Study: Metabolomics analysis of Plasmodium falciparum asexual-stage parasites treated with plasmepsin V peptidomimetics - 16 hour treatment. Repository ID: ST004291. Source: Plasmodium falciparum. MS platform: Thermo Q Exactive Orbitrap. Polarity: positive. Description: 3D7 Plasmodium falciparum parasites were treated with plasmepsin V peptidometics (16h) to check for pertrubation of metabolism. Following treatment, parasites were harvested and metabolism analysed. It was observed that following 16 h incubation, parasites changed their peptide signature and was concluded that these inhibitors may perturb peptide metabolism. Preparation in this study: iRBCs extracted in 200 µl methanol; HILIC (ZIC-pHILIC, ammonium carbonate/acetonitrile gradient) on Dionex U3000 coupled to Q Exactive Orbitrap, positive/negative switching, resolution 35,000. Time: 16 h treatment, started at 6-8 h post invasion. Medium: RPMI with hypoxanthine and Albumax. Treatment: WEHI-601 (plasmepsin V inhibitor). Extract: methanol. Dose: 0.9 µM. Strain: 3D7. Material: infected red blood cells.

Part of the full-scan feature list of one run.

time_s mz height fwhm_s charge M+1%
455 230.247 2.6e5 9 1 13
455 518.321 2.1e5 9 - -
456 515.316 2.8e5 4 - -
457 100.109 3.0e5 5 - -
457 807.453 2.5e5 5 - -
457 113.585 2.1e5 5 - -
458 209.165 2.8e5 6 - -
458 399.027 2.6e5 4 - -
458 173.079 2.4e5 5 - -
458 475.827 2.1e5 4 - -
459 526.373 2.6e5 7 - -
459 124.087 2.3e5 5 - -
459 655.275 2.0e5 9 - -
460 85.064 2.6e5 3 - -
460 835.664 2.6e5 4 1 27
460 227.676 2.3e5 6 - -
460 424.277 2.1e5 4 - -
461 691.417 3.0e5 4 2 77
461 814.686 2.8e5 22 - -
461 760.582 2.4e5 23 - -
461 298.347 2.3e5 8 - -
461 239.139 1.9e5 6 - -
461 231.123 1.1e5 3 - -
462 758.566 8.9e4 31 - -
462 235.080 7.4e4 8 - -
462 333.334 7.3e4 4 - -
462 452.359 6.9e4 6 - -
462 788.610 6.8e4 17 - -
463 482.184 8.5e4 3 - -
463 788.670 8.1e4 12 - -
463 242.284 6.7e4 4 - -
463 244.154 6.5e4 8 - -
463 189.123 5.3e4 11 - -
463 817.705 8.7e4 30 - -
463 281.105 7.5e4 7 - -
463 702.408 3.6e4 11 - -
464 146.980 1.3e5 125 - -
464 786.597 7.5e4 18 1 49
465 234.133 2.3e5 169 - -
465 400.243 1.2e5 85 - -
